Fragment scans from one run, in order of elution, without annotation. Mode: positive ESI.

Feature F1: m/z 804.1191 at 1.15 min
top at m/z 183.0996.
high at m/z 181.0840.
mid at m/z 184.1021	644.0130.
low at m/z 182.0881.

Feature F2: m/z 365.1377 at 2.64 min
top at m/z 363.1620.
mid at m/z 183.1183	261.0656	347.1709	348.1697	365.1361.

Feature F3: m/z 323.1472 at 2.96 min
top at m/z 323.1483.
mid at m/z 165.0923	179.0026	200.0942	305.1367	306.1428	307.1663	321.1300.

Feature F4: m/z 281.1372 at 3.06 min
top at m/z 213.0437	231.0549	265.1430	281.1369.
high at m/z 195.0347.
mid at m/z 83.0862	124.9946	139.0059	143.0016	151.0380	153.0233	157.0861	166.0876	167.0405	177.0221	191.0734	225.1073	249.0617	279.1183.

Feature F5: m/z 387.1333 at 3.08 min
top at m/z 213.0442	231.0550.
high at m/z 195.0331	249.0647.
mid at m/z 149.1004	153.0234	167.0705	214.0861	232.0635	367.1757	367.2144	385.1743	385.2208.
low at m/z 113.0579	157.0147	171.0348	173.1310	385.3009.

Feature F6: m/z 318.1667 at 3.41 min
top at m/z 181.0488.
high at m/z 97.0651	105.0357	123.0452	150.0604	159.0790.

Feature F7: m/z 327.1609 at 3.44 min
top at m/z 211.0656	229.0758	283.1237	325.2002.
high at m/z 167.0383	185.0485	247.0872	301.1341.
mid at m/z 115.0079	127.0076	137.0598	139.0079	141.0224	159.0339	169.0533	179.0375	187.0644	197.0514	203.0607	207.1506	265.1138	307.2058.

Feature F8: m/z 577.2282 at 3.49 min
top at m/z 577.2301.
high at m/z 337.1076.
mid at m/z 247.0974	261.1109	263.1240	265.1445	267.1570	277.1411	291.1208	293.1384	307.1550	321.1277	339.1401	351.1793	352.1813.
low at m/z 215.1091	292.1268	294.1409	307.1088	337.1648	338.1144	365.1736.

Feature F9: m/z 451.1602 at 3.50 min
top at m/z 451.1605.
mid at m/z 291.1221.
low at m/z 127.0390	137.0623	165.0599	181.0894	191.0683	201.0100	221.0413	245.0596	277.1922	293.1369	317.0883	318.1822	434.2418	435.2775	449.2208	449.2483.

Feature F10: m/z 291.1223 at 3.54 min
top at m/z 291.1217.
mid at m/z 227.0594	245.0668.
low at m/z 81.0703	93.0714	135.0803.

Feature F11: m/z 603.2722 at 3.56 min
top at m/z 415.1665.
high at m/z 227.0609	245.0718	263.0824.
mid at m/z 416.1700.
low at m/z 228.0644	246.0759	264.0863	417.1721.

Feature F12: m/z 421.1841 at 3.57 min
top at m/z 233.0784.
high at m/z 167.0714	383.1669.
mid at m/z 173.0613	205.0879	215.0672	234.0812	251.0864	337.1601	355.1736	384.1693	421.1888.
low at m/z 125.0967	145.0662	187.0748	190.0619	193.0883	217.0862	249.0906	339.1751	401.1785	419.2097.

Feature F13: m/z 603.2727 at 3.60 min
top at m/z 307.1540.
high at m/z 321.1693.
mid at m/z 107.0526	181.0513	191.0736	207.0677	245.0723	255.0894	291.1252	303.1335	305.1373	319.1548	323.1528	337.1073	349.1620	365.1370	365.1936	395.2126	396.2074	441.1515	575.2104	600.3193.

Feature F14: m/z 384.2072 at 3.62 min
top at m/z 384.2083.
high at m/z 382.2266.
mid at m/z 84.0815	99.0504	107.0506	109.0656	164.0844	167.1079	181.0504	181.0860	189.0247	227.1333	239.1239	365.1992	365.2414	381.1935	381.2264	381.6962	382.1983.

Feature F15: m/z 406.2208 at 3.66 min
top at m/z 406.2194.
mid at m/z 89.0614.
low at m/z 95.0855	105.0365	109.0674	123.0816	133.0881	169.0526	177.1138	181.0494	181.0862	193.0843	231.1008	277.0959	321.1246	345.2065	381.2036	387.1812	389.1987	391.2110	403.2118	404.2287.

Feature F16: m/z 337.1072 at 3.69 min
top at m/z 335.1858.
high at m/z 337.1083.
mid at m/z 251.1286	265.1408	267.1563	317.1771	318.2073	319.1571	335.1487.
low at m/z 111.0471	111.0834	137.0618	239.1449	318.1752	320.1904	321.2103.

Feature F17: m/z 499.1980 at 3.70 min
top at m/z 499.1982.
mid at m/z 497.2214	497.2656.
low at m/z 151.0400	163.0925	217.0848	225.1230	233.0783	283.1563	289.1076	425.2469	428.2349	439.1928	496.2585	497.1654.

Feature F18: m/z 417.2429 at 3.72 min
top at m/z 233.0810.
high at m/z 89.0609.
mid at m/z 123.0440	133.0875	167.0725	177.1139	181.0523	233.1151	234.0822	415.2400.
low at m/z 221.1444	287.1503.

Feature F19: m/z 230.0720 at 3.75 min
top at m/z 105.0349	160.9929	179.0031.
high at m/z 149.0615	197.0139	215.0248.
mid at m/z 77.0401	100.9922	106.0391	117.0027	145.0186	147.9852	161.9966	163.0282	165.9960	184.0052.
low at m/z 150.0649	180.0068	198.0160.

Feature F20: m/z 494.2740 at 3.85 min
top at m/z 494.2735.
low at m/z 89.0599	133.0875	144.0795	151.0765	251.1622	277.1011	283.1550	291.0818	293.1433	491.2079	491.2673	491.7649	492.2729.

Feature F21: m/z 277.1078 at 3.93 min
top at m/z 277.1073.
mid at m/z 107.0503	133.0666	147.0827.
low at m/z 98.9795	105.0720	111.0812	131.0880	133.1027	135.0796	157.0190	185.0487	199.0299	258.1883.

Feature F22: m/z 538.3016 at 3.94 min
top at m/z 538.3011.
low at m/z 89.0605	107.0493	133.0878	166.0901	177.1147	181.0507	207.0338	223.1382	267.1607	277.1055	277.1469	293.1759	309.1677	335.1923	339.1575	355.1389	477.2508	481.2844	535.2950	536.2123	536.3067.

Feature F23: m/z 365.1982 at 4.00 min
top at m/z 365.1956.
high at m/z 363.2169.
mid at m/z 221.0842	349.2020	363.1816.
low at m/z 133.1030	149.0976	161.0960	165.0923	167.0688	249.1103	251.1230	259.0883	263.1293	264.2012	305.1751	307.1536	309.1732	347.1490	347.1873	349.2540	350.2499.

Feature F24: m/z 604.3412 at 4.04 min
top at m/z 604.3413.
low at m/z 133.0894	144.0778	149.0612	181.0462	249.1475	261.1096	279.1587	290.1418	305.1456	309.1676	321.1716	335.1880	337.1115	349.2079	361.1664	365.1413	375.1822	379.2134	601.3164	602.2967	602.3306.

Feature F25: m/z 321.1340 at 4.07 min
top at m/z 321.1339.
mid at m/z 105.0349	123.0469	133.1024	159.0748	201.0905	205.0483	249.1541	260.1292	265.1095	289.1472	305.1776	319.1103	319.1541.

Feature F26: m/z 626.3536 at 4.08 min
top at m/z 623.0376.
high at m/z 624.0393	626.3553.
mid at m/z 541.0117.
low at m/z 478.9937	540.0105	559.0258	622.0320.

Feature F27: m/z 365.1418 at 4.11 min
top at m/z 363.1827.
high at m/z 165.0567	167.0738	346.2406	363.2243	365.1387.
mid at m/z 99.0444	107.0515	123.0439	133.0318	149.0602	154.1234	163.0401	172.1357	194.0831	230.0859	239.1399	305.1416	307.1577	328.2349	349.2023	363.1402.

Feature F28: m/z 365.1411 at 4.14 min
top at m/z 249.1131	363.1827.
mid at m/z 99.0471	105.0718	107.0502	119.0886	137.0033	149.0627	165.0542	165.0931	166.0625	167.0669	225.1171	249.1499	250.1147	251.1229	265.1500	291.1300	307.1550	346.2417	349.2024	365.1409.

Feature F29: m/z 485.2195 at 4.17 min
top at m/z 485.2197.
mid at m/z 249.1150	482.2812	483.2573.
low at m/z 107.0512	123.0829	141.0911	247.0924	255.1235	261.1171	271.0962	277.0986	281.0849	283.0933	309.1301	425.2175	464.2760.

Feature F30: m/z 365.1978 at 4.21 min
top at m/z 365.1983.
high at m/z 249.1499	363.1820.
mid at m/z 99.0441	107.0868	109.0676	123.0452	125.0968	131.0874	143.1116	149.0589	153.0245	163.1132	177.0978	191.1101	205.1205	207.0997	217.1481	235.1339	249.1182	349.1962	363.2173.

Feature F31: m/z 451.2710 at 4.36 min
top at m/z 451.2709.
high at m/z 449.2546.
mid at m/z 149.0615	223.1337	335.1848	393.2313	431.2241.
low at m/z 111.0491	111.0824	121.0648	135.0806	139.0768	147.1194	155.1093	161.0981	165.0911	249.1108	265.1472	336.1819	433.2233	433.2643	448.2644.

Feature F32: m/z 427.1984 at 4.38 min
top at m/z 425.2191	427.1971.
mid at m/z 114.0698	209.0836.
low at m/z 111.0806	123.0824	125.0965	149.0997	155.1110	163.0799	209.1333	211.1350	217.1452	351.2192	424.2064	424.2776.

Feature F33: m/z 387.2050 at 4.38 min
top at m/z 97.0662	109.0659	125.0613	125.1001	203.1290	261.1134	289.1544	371.1894.
high at m/z 81.0721	109.0981	139.0774	171.1050	245.1438.

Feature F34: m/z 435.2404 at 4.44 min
top at m/z 435.2408.
high at m/z 433.2242	433.2578.
mid at m/z 419.2796.
low at m/z 83.0910	86.0996	123.0449	123.0801	133.0999	142.1252	160.9931	173.1263	207.1000	225.0867	319.1555	335.1509	335.1819	367.2183	377.1949	417.1989	417.2295	420.2372.

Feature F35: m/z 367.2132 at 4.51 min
top at m/z 367.2134.
high at m/z 365.1940.
mid at m/z 109.0656	183.1041	251.1299	307.1923	349.1970	365.1426	365.2300.
low at m/z 109.0317	131.0883	139.0777	161.0998	173.0948	175.1118	207.1000	211.0277	347.2164	353.2055.

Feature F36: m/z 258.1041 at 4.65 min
top at m/z 105.0360	160.9915	163.0768	179.0042.
high at m/z 147.1180	177.0608	197.0166.

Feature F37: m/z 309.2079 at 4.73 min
top at m/z 309.2068.
mid at m/z 93.0712	105.0719	121.1020	123.0801	133.1028	251.0967	269.1126	307.1904.
low at m/z 79.0546	109.1006	137.0551	151.0718	290.2332.

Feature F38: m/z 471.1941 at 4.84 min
top at m/z 227.0616	245.0713	301.0986	471.1934.
high at m/z 263.0833	283.0887.
mid at m/z 121.1011	125.0974	163.1117	209.0478	227.1295	228.0634	245.1402	246.0753	259.0885	261.1121	284.0913	302.1016	303.0961	319.1059	469.2389	469.2834.

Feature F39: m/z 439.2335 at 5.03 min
top at m/z 123.0556	437.3029.
high at m/z 141.0666.
mid at m/z 119.0851	124.0611	135.1184	142.0688	163.1139	165.0921	419.2906	436.2372	436.2766	439.2333.
low at m/z 121.1057	125.0964	129.0932	133.1024	139.0491	141.0936	223.1357	294.1695	373.1636.

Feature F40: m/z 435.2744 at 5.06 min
top at m/z 435.2739.
high at m/z 433.2588.
mid at m/z 123.0572	141.0672	433.2236.
low at m/z 105.0687	111.0804	127.0775	135.1206	142.0942	157.0864	175.1145	176.0860	249.1214	317.1754	321.1741	375.2192	389.2372	415.2367	417.2679	419.2912	421.2529.

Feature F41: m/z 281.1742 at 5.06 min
top at m/z 211.0778.
high at m/z 107.0500	133.0659.
mid at m/z 95.0845	105.0336	109.1029	117.0701	123.0438	130.0785	131.0843	143.0889	145.0642	147.0849	153.0712	157.1006	165.0720	197.0612	199.0782	212.0807	213.0919	225.0929	239.1109.

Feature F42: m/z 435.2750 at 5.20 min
top at m/z 435.2751.
mid at m/z 433.1919	433.2585.
low at m/z 93.0709	121.0394	123.0795	125.0951	135.1156	139.0523	153.1273	157.0872	171.1185	193.1221	223.0934	233.0799	249.1447	265.1399	273.1443	317.1779	335.1891	418.2755	432.2637.

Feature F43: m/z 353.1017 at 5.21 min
top at m/z 353.1000.
mid at m/z 93.0724	351.1805	351.2187.
low at m/z 99.0451	107.0857	121.0258	121.1013	137.0594	137.0982	146.1029	147.1160	160.9945	179.0001	207.1026	215.0294	290.2105	334.2012.

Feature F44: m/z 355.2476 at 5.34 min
top at m/z 355.2464.
high at m/z 353.2304.
mid at m/z 109.1037	149.0626	335.1871.
low at m/z 95.0509	111.0806	119.0878	133.1024	179.0034	195.0692	293.2107.

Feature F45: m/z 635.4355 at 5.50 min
top at m/z 635.4354.
mid at m/z 171.1019	227.1283	633.4246.
low at m/z 189.1131	191.1071	228.1317	245.1414	335.1811	337.1056	397.2250	398.2257	399.2387	415.2347	417.2277	427.2365	428.2384	445.2464	569.3253	615.3388	632.3365	633.3647.

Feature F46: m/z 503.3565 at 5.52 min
top at m/z 503.3560.
mid at m/z 501.2776	501.3420.
low at m/z 81.0693	93.0700	119.0844	125.0973	133.1027	149.0627	179.1079	259.1320	299.1660	301.0938	331.1875	385.1891	399.1622	431.2454	484.2680	485.2845	485.3262	488.3115	501.2408.

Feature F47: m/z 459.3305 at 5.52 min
top at m/z 459.3306.
mid at m/z 457.3140.
low at m/z 111.0803	125.0965	137.0985	145.1028	147.1166	173.1339	175.1106	233.0707	260.1645	303.1631	371.2118	387.2369	389.2188	457.2204	457.2578.

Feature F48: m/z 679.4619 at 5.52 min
top at m/z 679.4623.
mid at m/z 365.1378	677.4435.
low at m/z 125.0961	137.0620	149.0970	335.2206	337.1031	337.2355	351.1775	351.2134	353.2151	365.2216	367.1712	367.2208	368.2137	369.1819	385.1741	676.3519	676.3851	676.4414	677.3553.

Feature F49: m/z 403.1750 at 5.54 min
top at m/z 403.1724.
mid at m/z 161.0953	355.2191	401.1863	401.2430	401.2872.
low at m/z 115.9606	138.0626	153.1275	205.0822	400.2770.

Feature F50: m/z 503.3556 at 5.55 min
top at m/z 503.3565.
mid at m/z 501.2504	501.2848	501.3397.
low at m/z 105.0722	119.0860	125.1001	135.0792	147.1195	193.1235	233.0828	249.1528	261.1099	293.1605	346.2003	347.2196	353.1573	369.1979	401.2281	485.3481	500.2731	501.1945.

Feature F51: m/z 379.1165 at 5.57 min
top at m/z 379.1147.
mid at m/z 377.2332.
low at m/z 95.0501	97.1001	105.0704	107.0823	133.1023	159.1188	171.1108	237.1498	313.1047	377.1932.

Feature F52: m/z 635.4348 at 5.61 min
top at m/z 635.4366.
mid at m/z 633.3677	633.4177.
low at m/z 227.1297	233.1139	291.1605	319.1867	333.2029	335.1836	335.2170	337.2362	349.2024	417.2284	419.2400	451.1590	457.3246	516.2357	563.3694	575.2444	615.3160	632.3482	633.2881.

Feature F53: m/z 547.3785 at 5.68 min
top at m/z 547.3799.
high at m/z 545.3600.
low at m/z 125.0627	161.0972	165.1220	191.1064	233.0791	249.1111	249.1491	305.1439	333.2047	335.1822	337.1045	338.2448	429.1900	429.2681	431.2785	432.2737	487.3235	491.3341	544.2662	545.2354.

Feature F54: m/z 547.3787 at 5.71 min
top at m/z 547.3777.
high at m/z 545.3658.
low at m/z 81.0715	83.0864	123.0440	125.0963	167.1091	171.1027	173.0999	191.1056	233.1129	305.1666	307.1800	335.1812	335.2163	337.1072	385.2382	429.2615	431.2758	433.2976	489.3224	544.3216.

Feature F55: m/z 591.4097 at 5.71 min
top at m/z 591.4090.
high at m/z 589.3918.
mid at m/z 413.3398	589.3405.
low at m/z 125.0977	149.0961	157.0997	171.0976	191.1025	227.1353	249.1499	275.1272	277.1789	305.1711	333.1738	334.1734	377.1939	389.2244	414.3436	475.2841	577.3272	588.3862.

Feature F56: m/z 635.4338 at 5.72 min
top at m/z 635.4357.
high at m/z 633.4192.
low at m/z 109.1010	147.0828	189.1138	228.1309	247.1342	319.1856	335.1912	337.1080	349.2058	359.2174	365.1371	393.1905	419.2422	433.2495	445.2520	477.2608	515.2338	615.3556	632.3844	633.2835.

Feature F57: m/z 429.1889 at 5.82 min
top at m/z 429.1890.
high at m/z 307.1525.
mid at m/z 145.0650	149.0596	209.0803	221.1189	265.1420	353.2036.
low at m/z 107.0926	125.0978	133.0685	210.0885	211.0692	231.0922	239.1285	249.1087	266.1474	308.1638	351.1880	371.2113	382.3345	427.2649.

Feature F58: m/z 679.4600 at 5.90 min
top at m/z 679.4584.
mid at m/z 365.1365	367.2101	677.4423.
low at m/z 123.0416	184.0768	265.1081	311.1280	335.2200	337.1082	337.2360	363.1253	363.2145	365.1929	365.2319	366.1443	381.1286	437.2105	491.2325	676.3587	676.4148	677.3352.

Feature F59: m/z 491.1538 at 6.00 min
top at m/z 105.0340	149.0603	334.0963.
high at m/z 475.1067.
mid at m/z 150.0635	160.9917	179.0022	197.0130	249.0436	267.0547	285.0645	335.0988	371.0809	389.0916	476.1096.
low at m/z 106.0375	215.0234	273.0776	327.0548	345.0651	372.0840	477.1113.

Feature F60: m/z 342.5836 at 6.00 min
top at m/z 105.0341	149.0602.
mid at m/z 77.0399	106.0371	150.0627	177.0006	182.9748	194.9748	204.9702	212.9847	220.9908	239.0000	265.0157	283.0267.
low at m/z 196.9526	200.9861	266.0188.

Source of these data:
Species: Homo sapiens
Instrument: maXis
Sample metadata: treatment: after probiotic supplement; clinical group: pregnant; material: rectal swab; method: C18 RP-UHPLC, positive, Bruker maXis Impact
Data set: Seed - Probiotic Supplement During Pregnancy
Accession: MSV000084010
